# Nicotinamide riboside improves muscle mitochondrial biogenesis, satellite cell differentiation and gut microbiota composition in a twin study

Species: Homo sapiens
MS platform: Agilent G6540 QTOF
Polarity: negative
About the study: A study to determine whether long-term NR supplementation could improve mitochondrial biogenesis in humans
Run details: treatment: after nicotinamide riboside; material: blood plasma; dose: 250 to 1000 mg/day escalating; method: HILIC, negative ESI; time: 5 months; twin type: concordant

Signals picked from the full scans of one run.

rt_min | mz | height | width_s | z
11.25 | 857.006 | 8.4e2 | 13 | -
11.26 | 370.998 | 1.2e3 | 28 | -
11.26 | 424.993 | 1.0e3 | 35 | -
11.26 | 691.001 | 9.5e2 | 26 | -
11.26 | 284.992 | 9.4e2 | 12 | -
11.26 | 771.005 | 8.5e2 | 56 | -
11.26 | 668.998 | 7.8e2 | 3 | -
11.27 | 442.996 | 1.1e3 | 21 | -
11.27 | 484.996 | 1.1e3 | 20 | -
11.27 | 558.998 | 1.1e3 | 14 | -
11.27 | 530.994 | 1.0e3 | 23 | -
11.27 | 576.997 | 9.9e2 | 26 | -
11.27 | 366.992 | 9.7e2 | 23 | -
11.27 | 773.001 | 8.7e2 | 15 | -
11.27 | 927.016 | 8.4e2 | 7 | -
11.28 | 354.994 | 1.1e3 | 14 | -
11.28 | 895.006 | 8.4e2 | 11 | -
11.28 | 330.995 | 7.7e2 | 7 | -
11.29 | 634.999 | 1.1e3 | 58 | -
11.29 | 815.006 | 1.1e3 | 28 | -
11.29 | 342.989 | 1.0e3 | 18 | -
11.29 | 380.996 | 1.0e3 | 9 | -
11.29 | 414.996 | 9.9e2 | 15 | -
11.29 | 799.002 | 9.8e2 | 24 | -
11.29 | 801.001 | 8.9e2 | 7 | -
11.30 | 322.996 | 1.1e3 | 13 | -
11.30 | 558.990 | 1.1e3 | 10 | -
11.30 | 422.993 | 1.0e3 | 10 | -
11.30 | 566.995 | 9.8e2 | 10 | -
11.30 | 310.995 | 9.0e2 | 21 | -
11.30 | 752.997 | 8.6e2 | 17 | -
11.30 | 810.999 | 7.7e2 | 11 | -
11.30 | 757.010 | 7.7e2 | 7 | -
11.31 | 741.001 | 1.1e3 | 60 | -
11.31 | 306.998 | 1.1e3 | 17 | -
11.31 | 348.991 | 9.8e2 | 5 | -
11.31 | 716.997 | 8.7e2 | 20 | -
11.33 | 570.998 | 1.1e3 | 23 | -
11.33 | 620.997 | 1.1e3 | 11 | -
11.33 | 683.000 | 1.1e3 | 21 | -
11.33 | 348.994 | 1.1e3 | 32 | -
11.33 | 328.997 | 7.8e2 | 5 | -
11.34 | 378.996 | 1.2e3 | 28 | -
11.34 | 548.995 | 1.2e3 | 7 | -
11.34 | 420.998 | 1.1e3 | 9 | -
11.34 | 402.995 | 9.6e2 | 47 | -
11.34 | 113.988 | 9.1e2 | 11 | -
11.34 | 843.005 | 8.3e2 | 43 | -
11.34 | 694.998 | 8.2e2 | 4 | -
11.35 | 737.002 | 1.1e3 | 68 | -
11.35 | 629.008 | 9.3e2 | 5 | -
11.35 | 919.006 | 9.0e2 | 15 | -
11.35 | 721.003 | 8.8e2 | 21 | -
11.35 | 946.995 | 8.2e2 | 4 | -
11.35 | 971.010 | 7.8e2 | 26 | -
11.36 | 296.995 | 1.1e3 | 9 | -
11.36 | 761.005 | 9.7e2 | 25 | -
11.36 | 781.005 | 9.3e2 | 35 | -
11.36 | 226.996 | 9.0e2 | 6 | -
11.36 | 901.002 | 8.4e2 | 19 | -
11.36 | 883.005 | 8.1e2 | 34 | -
11.36 | 650.998 | 7.8e2 | 5 | -
11.37 | 384.988 | 1.1e3 | 4 | -
11.37 | 302.990 | 1.1e3 | 8 | -
11.37 | 610.999 | 1.1e3 | 29 | -
11.37 | 531.002 | 9.5e2 | 12 | -
11.37 | 661.001 | 9.3e2 | 23 | -
11.37 | 977.012 | 7.7e2 | 32 | -
11.38 | 681.001 | 1.2e3 | 94 | -
11.38 | 362.993 | 9.7e2 | 20 | -
11.38 | 891.006 | 8.7e2 | 28 | -
11.38 | 792.995 | 8.4e2 | 5 | -
11.39 | 432.997 | 1.1e3 | 7 | -
11.39 | 663.003 | 1.0e3 | 24 | -
11.39 | 513.000 | 1.0e3 | 12 | -
11.39 | 755.005 | 9.4e2 | 34 | -
11.39 | 859.007 | 9.2e2 | 23 | -
11.39 | 250.994 | 9.1e2 | 17 | -
11.39 | 380.990 | 8.9e2 | 12 | -
11.39 | 682.994 | 8.8e2 | 5 | -
11.39 | 262.995 | 8.6e2 | 17 | -
11.39 | 398.993 | 8.5e2 | 6 | -
11.39 | 969.004 | 7.6e2 | 7 | -
11.39 | 290.989 | 7.5e2 | 8 | -
11.40 | 667.000 | 1.1e3 | 29 | -
11.40 | 392.992 | 1.1e3 | 30 | -
11.40 | 619.001 | 1.0e3 | 42 | -
11.40 | 260.997 | 9.9e2 | 17 | -
11.40 | 768.995 | 8.1e2 | 15 | -
11.40 | 867.005 | 7.7e2 | 45 | -
11.41 | 372.997 | 1.1e3 | 18 | -
11.41 | 704.999 | 1.1e3 | 56 | -
11.41 | 274.994 | 1.1e3 | 15 | -
11.41 | 695.004 | 1.0e3 | 3 | 1
11.41 | 597.006 | 1.0e3 | 6 | -
11.41 | 478.996 | 1.0e3 | 44 | -
11.41 | 739.009 | 9.1e2 | 19 | -
11.41 | 727.002 | 9.1e2 | 20 | -
11.41 | 769.009 | 7.7e2 | 5 | -
11.42 | 318.988 | 1.1e3 | 8 | -
11.42 | 711.002 | 1.1e3 | 35 | -
11.42 | 510.993 | 9.8e2 | 7 | -
11.42 | 779.003 | 8.7e2 | 28 | -
11.42 | 330.992 | 8.5e2 | 6 | -
11.43 | 520.995 | 1.2e3 | 50 | -
11.43 | 508.994 | 1.1e3 | 9 | -
11.43 | 604.999 | 1.0e3 | 25 | -
11.43 | 625.001 | 1.0e3 | 43 | -
11.43 | 975.005 | 8.9e2 | 4 | -
11.43 | 977.008 | 7.5e2 | 10 | -
11.44 | 476.995 | 1.1e3 | 26 | -
11.44 | 486.995 | 1.1e3 | 9 | -
11.44 | 640.998 | 1.1e3 | 22 | -
11.44 | 669.006 | 1.0e3 | 10 | -
11.44 | 348.991 | 1.0e3 | 8 | -
11.44 | 847.006 | 9.8e2 | 8 | -
11.44 | 367.001 | 9.8e2 | 7 | -
11.44 | 288.997 | 8.1e2 | 6 | -
11.44 | 927.008 | 7.6e2 | 8 | -
11.45 | 649.001 | 1.1e3 | 34 | -
11.45 | 460.993 | 1.1e3 | 19 | -
11.45 | 254.988 | 9.0e2 | 12 | -
11.45 | 732.996 | 8.9e2 | 9 | -
11.45 | 787.001 | 8.8e2 | 6 | -
11.45 | 788.996 | 8.8e2 | 17 | -
11.45 | 803.003 | 8.7e2 | 37 | -
11.46 | 747.002 | 1.0e3 | 56 | -
11.46 | 342.996 | 9.7e2 | 3 | -
11.46 | 645.001 | 9.7e2 | 10 | -
11.46 | 785.001 | 8.6e2 | 40 | -
11.46 | 801.009 | 8.6e2 | 6 | -
11.46 | 328.990 | 8.2e2 | 8 | -
11.46 | 236.980 | 8.0e2 | 14 | -
11.46 | 865.007 | 7.9e2 | 4 | -
11.47 | 483.001 | 1.2e3 | 4 | -
11.47 | 485.001 | 1.1e3 | 8 | -
11.47 | 743.000 | 1.1e3 | 40 | -
11.47 | 697.006 | 1.1e3 | 8 | -
11.47 | 448.992 | 1.0e3 | 3 | -
11.47 | 702.999 | 9.2e2 | 12 | -
11.47 | 723.001 | 9.1e2 | 21 | -
11.48 | 368.990 | 1.1e3 | 11 | -
11.48 | 398.997 | 1.0e3 | 28 | -
11.48 | 291.004 | 9.2e2 | 6 | -
11.48 | 413.004 | 9.0e2 | 4 | -
11.48 | 757.002 | 8.9e2 | 7 | -
11.49 | 454.997 | 1.1e3 | 6 | -
11.49 | 677.001 | 1.0e3 | 34 | -
11.49 | 759.000 | 9.9e2 | 16 | -
11.49 | 729.000 | 9.5e2 | 48 | -
11.49 | 607.001 | 9.1e2 | 7 | -
11.49 | 688.997 | 8.1e2 | 4 | -
11.50 | 529.001 | 1.1e3 | 14 | -
11.50 | 334.994 | 1.0e3 | 10 | -
11.50 | 817.004 | 9.0e2 | 48 | -
11.50 | 321.001 | 8.8e2 | 5 | -
11.50 | 925.004 | 7.8e2 | 12 | -
11.51 | 674.999 | 1.2e3 | 39 | -
11.51 | 598.998 | 1.1e3 | 22 | -
11.51 | 685.004 | 1.1e3 | 10 | -
11.51 | 823.003 | 8.9e2 | 62 | -
11.51 | 907.010 | 8.4e2 | 40 | -
11.51 | 899.002 | 7.5e2 | 10 | -
11.52 | 394.988 | 1.2e3 | 24 | -
11.52 | 641.005 | 9.2e2 | 4 | -
11.52 | 769.008 | 9.0e2 | 9 | -
11.52 | 703.011 | 8.2e2 | 6 | -
11.53 | 763.004 | 1.0e3 | 30 | -
11.53 | 993.005 | 8.9e2 | 62 | -
11.53 | 260.996 | 8.5e2 | 9 | -
11.53 | 885.004 | 7.8e2 | 55 | -
11.54 | 638.999 | 1.1e3 | 64 | -
11.54 | 446.996 | 1.1e3 | 21 | -
11.54 | 871.005 | 1.0e3 | 36 | -
11.54 | 289.001 | 9.9e2 | 6 | -
11.54 | 861.005 | 8.2e2 | 29 | -
11.54 | 284.997 | 7.7e2 | 9 | -
11.55 | 322.997 | 1.2e3 | 4 | -
11.55 | 518.999 | 1.2e3 | 32 | -
11.55 | 550.997 | 1.1e3 | 20 | -
11.55 | 448.999 | 1.0e3 | 5 | -
11.55 | 290.997 | 8.5e2 | 4 | -
11.55 | 696.994 | 7.8e2 | 3 | -
11.56 | 738.998 | 9.7e2 | 32 | -
11.56 | 647.000 | 9.6e2 | 57 | -
11.57 | 616.997 | 1.2e3 | 39 | -
11.57 | 370.994 | 1.1e3 | 12 | -
11.57 | 414.994 | 1.1e3 | 18 | -
11.57 | 665.004 | 1.1e3 | 10 | -
11.57 | 362.991 | 9.8e2 | 9 | -
11.57 | 958.999 | 8.3e2 | 10 | -
11.57 | 903.017 | 8.0e2 | 6 | -
11.57 | 721.006 | 7.7e2 | 3 | -
11.58 | 544.999 | 1.2e3 | 17 | -
11.58 | 356.992 | 1.1e3 | 5 | -
11.58 | 801.004 | 9.6e2 | 24 | -
11.58 | 903.000 | 8.4e2 | 13 | -
11.58 | 283.001 | 7.9e2 | 40 | -
11.59 | 791.004 | 1.1e3 | 19 | -
11.59 | 669.005 | 1.0e3 | 7 | -
11.59 | 825.007 | 9.9e2 | 18 | -
11.59 | 683.002 | 9.4e2 | 11 | -
11.59 | 286.989 | 9.2e2 | 4 | -
11.59 | 418.987 | 8.9e2 | 4 | -
11.59 | 831.011 | 8.4e2 | 10 | -
11.60 | 470.996 | 1.2e3 | 37 | -
11.60 | 554.999 | 1.2e3 | 20 | -
11.60 | 774.995 | 1.1e3 | 4 | -
11.60 | 719.007 | 8.8e2 | 10 | -
11.60 | 853.007 | 8.2e2 | 26 | -
11.60 | 897.008 | 8.1e2 | 26 | -
11.60 | 224.997 | 8.0e2 | 5 | -
11.61 | 660.996 | 1.1e3 | 13 | -
11.61 | 360.992 | 1.1e3 | 32 | -
11.61 | 446.991 | 1.1e3 | 6 | -
11.61 | 855.005 | 8.3e2 | 54 | -
11.61 | 837.007 | 8.3e2 | 26 | -
11.61 | 732.996 | 7.5e2 | 7 | -
11.62 | 699.008 | 9.2e2 | 3 | -
11.62 | 807.005 | 9.0e2 | 47 | -
11.62 | 847.008 | 8.8e2 | 7 | -
11.62 | 348.995 | 8.7e2 | 5 | -
11.62 | 953.005 | 8.1e2 | 32 | -
11.62 | 829.000 | 7.8e2 | 2 | -
11.63 | 274.990 | 1.2e3 | 7 | -
11.63 | 662.999 | 1.1e3 | 16 | -
11.63 | 757.006 | 1.0e3 | 37 | -
11.63 | 250.993 | 1.0e3 | 18 | -
11.63 | 723.002 | 9.7e2 | 30 | -
11.63 | 773.000 | 8.8e2 | 28 | -
11.64 | 701.005 | 1.1e3 | 62 | -
11.64 | 657.002 | 1.0e3 | 16 | -
11.64 | 655.004 | 9.5e2 | 9 | -
11.64 | 819.006 | 8.6e2 | 29 | -
11.64 | 366.996 | 8.4e2 | 10 | -
11.64 | 842.999 | 7.5e2 | 7 | -
11.65 | 630.995 | 1.1e3 | 4 | -
11.65 | 476.988 | 1.0e3 | 4 | -
11.65 | 759.006 | 9.3e2 | 27 | -
11.65 | 688.998 | 9.0e2 | 15 | -
11.65 | 777.007 | 8.5e2 | 4 | -
11.66 | 473.000 | 1.1e3 | 9 | -
11.66 | 418.996 | 1.1e3 | 13 | -
11.66 | 613.001 | 1.1e3 | 43 | -
11.66 | 620.999 | 1.1e3 | 43 | -
11.66 | 625.004 | 9.9e2 | 7 | -
11.66 | 310.995 | 9.1e2 | 13 | -
11.66 | 913.005 | 8.1e2 | 35 | -
11.66 | 869.005 | 7.6e2 | 15 | -
11.67 | 113.989 | 1.1e3 | 24 | -
11.67 | 608.993 | 1.1e3 | 7 | -
11.67 | 533.004 | 1.1e3 | 7 | -
11.67 | 735.002 | 1.0e3 | 92 | -
11.67 | 372.999 | 1.0e3 | 10 | -
11.67 | 288.992 | 9.8e2 | 5 | -
11.67 | 651.005 | 9.5e2 | 20 | -
11.67 | 632.999 | 9.1e2 | 22 | -
11.67 | 769.000 | 9.0e2 | 6 | -
11.67 | 364.993 | 8.9e2 | 4 | -
11.67 | 238.996 | 7.7e2 | 32 | -
11.68 | 783.002 | 9.8e2 | 53 | -
11.68 | 767.004 | 9.7e2 | 47 | -
11.68 | 685.000 | 9.7e2 | 18 | -
11.68 | 328.988 | 8.1e2 | 8 | -
11.69 | 731.000 | 9.6e2 | 46 | -
11.69 | 629.007 | 9.2e2 | 7 | -
11.69 | 845.003 | 9.1e2 | 48 | -
11.69 | 752.998 | 7.7e2 | 9 | -
11.70 | 460.995 | 9.8e2 | 6 | -
11.70 | 1009.010 | 8.3e2 | 52 | -
11.70 | 963.010 | 7.6e2 | 49 | -
11.71 | 494.994 | 1.1e3 | 21 | -
11.71 | 687.002 | 1.1e3 | 32 | -
11.71 | 619.006 | 1.0e3 | 4 | -
11.71 | 442.993 | 1.0e3 | 13 | -
11.71 | 813.008 | 9.9e2 | 32 | -
11.71 | 643.006 | 9.6e2 | 6 | -
11.71 | 859.001 | 8.5e2 | 12 | -
11.71 | 804.998 | 8.4e2 | 10 | -
11.71 | 939.010 | 8.1e2 | 52 | -
11.72 | 302.990 | 1.1e3 | 17 | -
11.72 | 348.992 | 9.0e2 | 25 | -
11.72 | 577.000 | 8.0e2 | 4 | -
11.72 | 402.993 | 7.8e2 | 4 | -
11.73 | 827.008 | 1.0e3 | 18 | -
11.73 | 272.997 | 8.6e2 | 18 | -
11.73 | 280.986 | 8.6e2 | 15 | -
11.73 | 192.991 | 8.5e2 | 6 | -
11.74 | 492.997 | 1.2e3 | 35 | -
11.74 | 292.987 | 1.0e3 | 37 | -
11.74 | 721.002 | 9.7e2 | 50 | -
11.74 | 798.998 | 9.7e2 | 12 | -
11.74 | 731.008 | 9.5e2 | 4 | -
11.74 | 320.994 | 8.7e2 | 11 | -
11.74 | 594.993 | 8.6e2 | 4 | -
11.74 | 577.006 | 8.6e2 | 6 | -
11.74 | 680.994 | 8.5e2 | 7 | -
11.74 | 247.000 | 8.3e2 | 4 | -
11.74 | 168.991 | 7.8e2 | 6 | -
11.75 | 588.992 | 9.3e2 | 8 | -
11.75 | 246.983 | 8.4e2 | 10 | -
11.75 | 927.006 | 8.1e2 | 39 | -
11.75 | 889.000 | 7.9e2 | 6 | -
11.75 | 416.993 | 7.9e2 | 3 | -
11.76 | 340.996 | 1.2e3 | 9 | -
11.76 | 654.998 | 1.1e3 | 43 | -
11.76 | 753.010 | 9.9e2 | 20 | -
11.76 | 642.994 | 9.1e2 | 4 | -
11.76 | 1065.019 | 7.7e2 | 9 | -
11.77 | 595.002 | 1.1e3 | 16 | -
11.77 | 591.000 | 1.1e3 | 46 | -
11.77 | 400.999 | 1.1e3 | 9 | -
11.77 | 526.994 | 1.1e3 | 28 | -
11.77 | 405.001 | 9.6e2 | 8 | -
11.77 | 543.007 | 9.0e2 | 4 | -
11.77 | 830.999 | 9.0e2 | 28 | -
11.77 | 829.006 | 8.6e2 | 16 | -
11.77 | 849.000 | 8.4e2 | 32 | -
11.77 | 873.010 | 7.8e2 | 41 | -
11.78 | 715.001 | 1.0e3 | 37 | -
11.78 | 567.004 | 9.8e2 | 10 | -
11.78 | 446.998 | 9.7e2 | 31 | -
11.78 | 364.992 | 9.5e2 | 4 | -
11.78 | 955.005 | 8.4e2 | 6 | -
11.79 | 538.995 | 1.0e3 | 4 | -
11.79 | 354.990 | 1.0e3 | 6 | -
11.79 | 444.996 | 9.6e2 | 8 | -
11.79 | 763.011 | 8.7e2 | 4 | -
11.79 | 737.008 | 8.1e2 | 7 | -
11.79 | 749.009 | 7.9e2 | 8 | -
11.79 | 874.996 | 7.8e2 | 6 | -
11.80 | 598.999 | 1.1e3 | 18 | -
11.80 | 547.002 | 1.1e3 | 21 | -
11.80 | 259.001 | 1.1e3 | 9 | -
11.80 | 370.996 | 1.1e3 | 13 | -
11.80 | 807.002 | 9.3e2 | 18 | -
11.80 | 957.005 | 8.4e2 | 30 | -
11.81 | 452.995 | 1.1e3 | 6 | -
11.81 | 278.990 | 1.0e3 | 47 | -
11.81 | 650.999 | 9.4e2 | 7 | -
11.81 | 242.990 | 8.9e2 | 32 | -
11.81 | 760.998 | 8.0e2 | 4 | -
11.82 | 500.990 | 1.1e3 | 12 | -
11.82 | 631.006 | 9.4e2 | 7 | -
11.82 | 388.999 | 9.3e2 | 6 | -
11.82 | 284.995 | 8.5e2 | 15 | -
11.82 | 841.004 | 8.4e2 | 7 | -
11.82 | 949.003 | 8.3e2 | 15 | -
11.82 | 864.997 | 7.8e2 | 9 | -
11.82 | 925.010 | 7.6e2 | 54 | -
11.82 | 873.000 | 7.5e2 | 9 | -
11.83 | 661.005 | 1.1e3 | 13 | -
11.83 | 418.989 | 1.1e3 | 7 | -
11.83 | 262.994 | 1.0e3 | 13 | -
11.84 | 302.990 | 1.1e3 | 10 | -
11.84 | 592.997 | 1.1e3 | 50 | -
11.84 | 765.003 | 1.1e3 | 52 | -
11.84 | 339.003 | 1.1e3 | 4 | -
11.84 | 636.997 | 1.0e3 | 24 | -
11.84 | 226.993 | 1.0e3 | 6 | -
11.84 | 694.995 | 1.0e3 | 18 | -
11.84 | 564.996 | 9.8e2 | 9 | -
11.84 | 965.006 | 9.2e2 | 2 | -
11.84 | 921.006 | 8.5e2 | 22 | -
11.84 | 777.003 | 8.4e2 | 17 | -
11.85 | 657.001 | 1.1e3 | 32 | -
11.85 | 520.999 | 1.1e3 | 9 | -
11.85 | 550.993 | 1.0e3 | 7 | -
11.85 | 619.005 | 1.0e3 | 4 | -
11.85 | 531.004 | 1.0e3 | 8 | -
11.85 | 620.990 | 9.7e2 | 6 | -
11.85 | 789.005 | 8.8e2 | 37 | -
11.85 | 795.003 | 8.7e2 | 12 | -
11.85 | 809.004 | 7.9e2 | 12 | -
11.85 | 660.995 | 7.9e2 | 7 | -
11.85 | 941.009 | 7.6e2 | 53 | -
11.86 | 570.996 | 1.1e3 | 41 | -
11.86 | 366.994 | 9.2e2 | 17 | -
11.86 | 651.008 | 9.1e2 | 10 | -
11.86 | 248.998 | 7.5e2 | 17 | -
11.88 | 589.001 | 1.1e3 | 13 | -
11.88 | 755.001 | 9.5e2 | 15 | -
11.88 | 650.999 | 9.4e2 | 15 | -
11.88 | 847.004 | 9.2e2 | 40 | -
11.88 | 609.000 | 8.8e2 | 10 | -
11.88 | 304.988 | 8.5e2 | 7 | -
11.89 | 258.996 | 1.1e3 | 5 | -
11.89 | 641.005 | 1.1e3 | 18 | -
11.89 | 719.003 | 1.1e3 | 21 | -
11.89 | 703.003 | 1.0e3 | 25 | -
11.89 | 442.997 | 1.0e3 | 9 | -
11.89 | 556.996 | 1.0e3 | 37 | -
11.89 | 281.003 | 9.5e2 | 6 | -
11.89 | 781.000 | 8.9e2 | 12 | -
11.89 | 845.017 | 8.4e2 | 8 | -
11.90 | 386.988 | 1.1e3 | 9 | -
11.90 | 280.984 | 9.4e2 | 4 | -
11.90 | 827.008 | 7.7e2 | 20 | -
11.91 | 352.990 | 1.1e3 | 7 | -
11.91 | 364.996 | 1.1e3 | 11 | -
